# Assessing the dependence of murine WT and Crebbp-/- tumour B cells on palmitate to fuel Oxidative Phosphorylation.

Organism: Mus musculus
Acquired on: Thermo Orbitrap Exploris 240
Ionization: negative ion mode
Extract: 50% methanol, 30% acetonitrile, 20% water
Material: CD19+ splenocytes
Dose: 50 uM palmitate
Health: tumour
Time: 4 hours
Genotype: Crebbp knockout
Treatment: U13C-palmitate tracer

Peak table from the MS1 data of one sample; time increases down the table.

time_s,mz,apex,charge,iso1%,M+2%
420,310.902,4.8e4,-,-,-
420,603.119,4.4e4,-,-,-
420,569.968,4.4e4,-,-,-
420,137.987,3.8e4,-,-,-
420,206.047,5.6e5,1,7,6
420,355.098,3.3e5,1,12,11
420,254.015,1.7e5,-,-,-
420,421.168,1.5e5,-,-,-
420,312.011,1.1e5,-,-,-
420,305.994,6.1e4,-,-,-
420,380.186,5.4e4,-,-,-
420,220.936,4.0e4,-,-,-
421,106.041,3.9e5,-,-,-
421,343.063,2.0e5,-,-,-
421,109.041,1.5e5,-,-,-
421,272.019,1.3e5,-,-,-
421,83.025,1.2e5,-,-,-
421,395.090,6.8e4,-,-,-
421,288.058,6.7e4,-,-,-
421,527.133,6.0e4,-,-,-
421,379.138,6.0e4,-,-,-
421,122.968,5.8e4,-,-,-
421,136.052,5.6e4,-,-,-
421,266.038,4.7e4,-,-,-
421,110.036,4.5e4,-,-,-
421,654.239,4.0e4,-,-,-
421,377.983,3.6e4,-,-,-
422,290.029,1.1e5,-,-,-
422,95.976,7.7e4,-,-,-
422,505.151,4.3e4,-,-,-
422,328.925,4.0e4,-,-,-
422,236.005,3.7e4,-,-,-
423,240.022,6.1e4,-,-,-
424,194.906,6.8e5,-,-,-
424,272.883,1.4e5,-,-,-
424,195.906,1.1e5,-,-,-
424,292.891,3.7e4,-,-,-
425,165.058,1.1e5,-,-,-
425,275.054,1.1e5,-,-,-
425,302.073,5.0e4,-,-,-
425,179.035,4.4e4,-,-,-
425,277.051,4.2e4,-,-,-
426,135.971,9.7e4,-,-,-
428,300.130,1.3e5,-,-,-
428,172.993,4.6e4,-,-,-
428,115.007,3.6e4,-,-,-
429,195.051,1.5e5,-,-,-
429,211.001,1.4e5,-,-,-
429,292.067,1.2e5,-,-,-
429,72.009,9.4e4,-,-,-
429,293.016,5.7e4,-,-,-
429,348.087,3.6e4,-,-,-
430,310.078,2.8e5,1,10,-
430,329.139,2.2e5,-,-,-
430,358.135,1.9e5,1,16,-
430,259.091,1.6e5,-,-,-
430,308.057,6.4e4,-,-,-
430,83.014,6.2e4,-,-,-
430,329.077,6.1e4,-,-,-
430,540.227,5.1e4,-,-,-
430,427.126,3.7e4,-,-,-
431,165.019,5.0e5,1,11,-
431,307.095,2.1e5,1,26,11
431,601.232,1.3e5,1,29,-
431,239.077,1.0e5,-,-,-
431,216.036,1.0e5,-,-,-
431,158.044,5.6e4,-,-,-
431,369.121,4.5e4,-,-,-
431,218.033,3.9e4,-,-,-
431,531.184,3.7e4,-,-,-
432,129.019,6.3e5,1,7,-
432,74.025,2.6e5,-,-,-
432,369.993,7.3e4,-,-,-
432,438.984,5.3e4,-,-,-
432,200.054,5.2e4,-,-,-
432,142.999,4.4e4,-,-,-
433,349.162,4.0e5,1,12,-
433,141.017,6.7e4,-,-,-
433,391.147,4.3e4,-,-,-
434,124.007,3.4e5,-,-,-
434,248.057,1.5e5,-,-,-
434,623.214,7.5e4,-,-,-
434,240.143,4.4e4,-,-,-
434,494.118,3.7e4,-,-,-
434,217.030,5.4e5,-,-,-
434,71.014,3.9e5,-,-,-
434,272.883,2.0e5,-,-,-
434,195.906,1.5e5,-,-,-
434,119.035,1.3e5,-,-,-
434,165.058,1.1e5,-,-,-
434,278.981,1.1e5,-,-,-
434,366.035,6.9e4,-,-,-
435,179.056,4.7e5,1,9,-
435,390.144,3.3e5,-,-,-
435,359.119,2.4e5,1,15,11
435,283.030,1.7e5,-,-,-
435,143.035,1.6e5,-,-,-
435,300.112,7.5e4,-,-,-
435,260.057,5.8e4,-,-,-
435,282.034,4.2e4,-,-,-
435,353.072,3.9e4,-,-,-
436,191.020,6.1e5,-,-,-
436,89.024,5.3e5,-,-,-
436,113.024,2.7e5,-,-,-
436,361.007,2.4e5,1,13,-
436,209.030,1.8e5,-,-,-
436,417.188,9.3e4,-,-,-
436,463.093,5.2e4,-,-,-
436,330.123,4.8e4,-,-,-
436,298.990,4.0e4,-,-,-
437,147.030,4.6e5,-,-,-
437,360.011,6.6e4,-,-,-
437,418.172,4.5e4,-,-,-
438,165.041,3.3e5,-,-,-
438,313.051,3.1e5,-,-,-
438,184.062,1.7e5,-,-,-
438,546.183,1.5e5,1,23,-
438,364.092,1.4e5,-,-,-
438,537.141,7.9e4,-,-,-
438,225.077,4.3e4,-,-,-
439,572.080,3.1e5,1,20,-
439,482.092,3.1e5,-,-,-
439,375.950,2.9e5,1,17,13
439,242.052,1.8e5,-,-,-
439,164.000,1.3e5,-,-,-
439,206.010,1.1e5,-,-,-
439,299.969,9.4e4,-,-,-
439,298.972,9.0e4,-,-,-
439,693.180,7.6e4,-,-,-
439,419.957,6.1e4,-,-,-
440,607.107,2.1e5,-,-,-
440,418.001,1.5e5,-,-,-
440,671.198,1.2e5,-,-,-
440,126.905,1.0e5,-,-,-
440,629.089,8.3e4,-,-,-
440,796.213,6.8e4,-,-,-
440,310.997,6.3e4,-,-,-
440,818.195,5.6e4,-,-,-
441,460.110,1.9e5,1,14,-
441,857.137,1.0e5,1,26,37
441,479.924,6.4e4,-,-,-
441,341.979,3.6e4,-,-,-
442,585.125,5.3e5,-,-,-
442,486.022,1.3e5,1,22,-
442,403.555,1.2e5,1,26,-
442,401.946,1.0e5,-,-,-
442,808.119,1.0e5,1,47,33
442,304.980,5.6e4,-,-,-
442,197.975,5.2e4,-,-,-
442,254.698,4.4e4,-,-,-
442,189.140,3.7e4,-,-,-
444,521.033,4.9e5,1,10,20
444,835.154,2.5e5,1,28,33
444,896.078,1.0e5,-,-,-
444,374.037,1.0e5,-,-,-
444,411.984,9.7e4,-,-,-
444,250.021,5.5e4,-,-,-
445,749.081,6.9e5,1,21,31
445,874.096,4.8e5,1,32,29
445,316.034,3.6e5,1,10,-
445,710.139,3.4e5,1,23,21
445,79.957,3.1e5,-,-,-
445,771.063,2.7e5,1,17,30
445,125.007,1.8e5,-,-,-
445,811.589,7.5e4,-,-,-
445,298.024,7.3e4,-,-,-
445,792.118,6.8e4,-,-,-
445,885.086,6.4e4,1,73,-
445,854.625,6.1e4,2,63,-
445,536.997,4.5e4,-,-,-
446,646.048,3.2e5,1,17,29
446,165.058,1.1e5,-,-,-
446,408.044,1.1e5,-,-,-
446,366.109,9.9e4,-,-,-
447,194.906,7.0e5,-,-,-
447,115.004,4.8e5,-,-,-
447,239.140,2.7e5,-,-,-
447,278.981,2.2e5,-,-,-
447,272.883,1.4e5,-,-,-
447,223.933,1.0e5,-,-,-
447,291.953,7.7e4,-,-,-
447,82.961,6.9e4,-,-,-
447,241.144,4.4e4,-,-,-
447,147.045,4.3e4,-,-,-
447,190.016,4.0e4,-,-,-
447,169.060,3.9e4,-,-,-
447,300.040,2.1e5,1,12,-
447,396.006,5.4e4,-,-,-
447,363.074,4.8e4,-,-,-
448,174.017,2.7e5,-,-,-
448,732.122,1.4e5,1,20,-
448,125.004,9.0e4,-,-,-
448,396.019,8.9e4,-,-,-
448,587.119,8.7e4,-,-,-
448,586.128,8.4e4,-,-,-
448,506.218,7.2e4,-,-,-
448,668.031,7.0e4,-,-,-
448,793.046,6.7e4,-,-,-
448,243.018,5.8e4,-,-,-
448,277.048,5.3e4,-,-,-
